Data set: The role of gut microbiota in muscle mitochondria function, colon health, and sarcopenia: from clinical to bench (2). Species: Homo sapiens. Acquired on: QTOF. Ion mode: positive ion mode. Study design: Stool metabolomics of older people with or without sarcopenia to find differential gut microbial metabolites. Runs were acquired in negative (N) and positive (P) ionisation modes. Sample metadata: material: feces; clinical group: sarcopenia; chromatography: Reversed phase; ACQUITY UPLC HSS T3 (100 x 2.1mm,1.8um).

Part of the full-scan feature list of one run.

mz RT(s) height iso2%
475.341 656 2.2e2 -
548.300 656 8.4e2 -
455.314 656 4.0e2 -
481.291 656 3.2e2 -
165.090 657 2.9e2 -
89.060 657 2.5e2 -
437.305 658 4.1e2 -
637.304 659 8.3e2 -
429.333 659 4.7e2 -
501.355 659 6.4e2 -
659.286 659 4.0e2 -
660.290 659 3.7e2 -
158.964 661 3.8e2 -
600.416 662 9.9e2 -
413.340 662 5.6e2 -
427.284 662 5.5e2 -
449.265 662 5.8e2 -
428.315 662 3.6e2 -
563.549 663 3.2e2 -
425.341 663 5.2e2 -
608.261 663 3.4e2 -
479.312 664 9.2e2 -
609.269 664 6.2e2 -
421.309 664 3.9e2 -
527.434 665 3.2e2 -
432.358 666 6.3e2 -
629.501 667 3.8e2 -
399.308 668 3.0e2 -
369.298 668 1.1e3 -
417.299 668 6.5e2 -
425.305 668 4.2e2 -
716.550 668 4.0e2 -
589.429 668 3.7e2 -
363.289 668 2.9e2 -
565.276 669 6.6e2 -
441.299 669 1.3e3 -
672.524 670 6.8e2 -
561.248 670 3.1e2 -
497.423 671 6.4e2 -
628.498 672 1.1e3 -
297.279 672 8.3e2 -
283.175 672 3.3e2 -
600.466 672 3.0e2 -
205.143 672 3.0e2 -
89.060 672 2.9e2 -
443.348 673 1.1e3 -
94.041 673 3.8e2 -
408.368 673 1.4e3 -
195.122 673 4.3e2 -
535.270 673 3.5e2 -
165.090 674 4.9e2 -
608.285 674 4.5e2 -
151.096 674 3.6e2 -
391.342 674 3.2e2 -
455.315 674 2.5e2 -
545.401 675 5.5e2 -
581.239 675 1.5e3 -
439.320 675 1.3e3 -
582.244 675 1.1e3 -
421.310 675 1.1e3 -
541.450 675 7.1e2 -
283.108 676 3.8e2 -
299.139 676 1.0e3 -
501.376 676 8.2e2 -
458.352 677 3.7e2 -
413.324 677 8.6e2 -
453.398 678 6.6e2 -
364.342 678 4.4e2 -
424.363 678 2.5e2 -
239.149 679 4.2e2 -
469.328 681 8.0e2 -
423.290 681 3.5e2 -
447.346 681 1.5e3 -
313.274 681 1.1e3 -
335.256 681 1.0e3 -
330.301 681 5.5e2 -
429.333 681 4.0e2 -
281.247 681 4.0e2 -
107.967 682 4.3e2 -
185.115 684 8.5e2 -
350.342 685 6.9e2 -
463.281 687 1.3e3 -
426.312 687 1.5e3 -
328.321 687 1.2e3 -
464.284 688 3.0e2 -
459.346 690 3.0e2 -
663.453 691 5.0e2 -
429.332 691 3.9e2 -
107.967 691 3.1e2 -
205.122 692 4.4e2 -
425.304 693 7.8e2 -
94.041 693 4.6e2 -
447.286 693 4.6e2 -
158.964 693 3.2e2 -
621.268 694 3.9e2 -
461.362 694 2.7e2 -
457.330 694 6.3e2 -
417.335 695 6.1e2 -
399.321 695 4.8e2 -
418.343 695 7.8e2 -
440.325 696 4.1e2 -
185.115 697 8.1e2 -
227.126 699 1.3e3 -
439.320 699 3.1e2 -
394.353 699 2.9e2 -
441.299 699 2.7e2 -
395.312 700 3.9e2 -
107.967 700 3.8e2 -
441.335 700 6.0e2 -
583.253 702 4.1e2 -
158.963 703 3.4e2 -
584.472 703 2.5e2 -
585.267 703 3.6e2 -
501.372 704 2.9e2 -
413.338 707 4.3e2 -
165.091 708 4.3e2 -
483.343 708 6.5e2 -
486.363 708 2.9e2 -
443.348 709 8.9e2 -
428.361 710 3.4e2 -
615.460 710 3.6e2 -
453.334 710 3.3e2 -
512.414 711 2.6e2 -
431.351 712 3.4e2 -
439.320 712 4.0e2 -
586.275 715 2.7e2 -
284.295 715 4.8e2 -
585.270 715 3.7e2 -
399.307 716 3.2e2 -
496.419 716 2.9e2 -
443.343 718 4.9e2 -
413.336 720 3.6e2 -
87.044 720 3.3e2 -
130.159 722 5.6e2 -
101.071 722 4.6e2 -
535.269 723 5.8e2 -
529.889 723 1.3e3 -
570.915 723 6.0e2 -
531.384 723 3.1e2 -
80.948 724 1.1e3 -
399.307 724 3.0e2 -
471.342 724 5.6e2 -
158.964 724 4.0e2 -
229.141 724 4.0e2 -
244.954 725 1.1e3 -
485.359 725 3.5e2 -
202.969 726 1.3e3 -
485.302 726 4.8e2 -
470.317 727 7.7e2 -
454.341 727 1.3e3 -
360.958 727 1.1e3 -
278.955 727 7.2e2 -
282.014 728 1.2e3 -
480.978 728 9.9e2 -
82.998 728 9.2e2 -
578.958 728 8.4e2 -
141.040 728 6.1e2 -
457.283 728 5.8e2 -
436.944 728 4.4e2 -
556.964 729 9.8e2 -
141.005 729 4.1e2 -
158.997 729 1.3e3 -
418.946 729 8.2e2 -
199.001 729 6.7e2 -
342.960 729 4.4e2 -
654.944 730 1.5e3 -
512.930 730 4.5e2 -
888.919 730 4.2e2 -
592.910 730 3.0e2 -
260.957 730 1.5e3 -
432.926 730 1.4e3 -
276.932 730 1.2e3 -
187.064 730 8.9e2 -
590.914 730 7.2e2 -
102.969 730 7.0e2 -
315.964 730 6.3e2 -
175.028 730 5.6e2 -
576.934 730 4.5e2 -
345.053 730 4.0e2 -
812.932 730 3.6e2 -
200.023 730 3.5e2 -
333.017 730 3.2e2 -
159.970 731 1.3e3 -
315.006 731 1.1e3 -
374.938 731 6.2e2 -
434.921 731 4.5e2 -
532.927 731 4.3e2 -
354.941 732 7.5e2 -
356.940 732 6.9e2 -
100.957 732 3.4e2 -
358.937 732 2.9e2 -
514.928 732 3.5e2 -
502.972 733 3.6e2 -
526.430 733 2.2e2 -
456.941 734 3.5e2 -
381.297 734 4.6e2 -
82.998 734 3.6e2 -
278.955 735 4.0e2 -
216.950 736 3.1e2 -
344.984 738 7.0e2 -
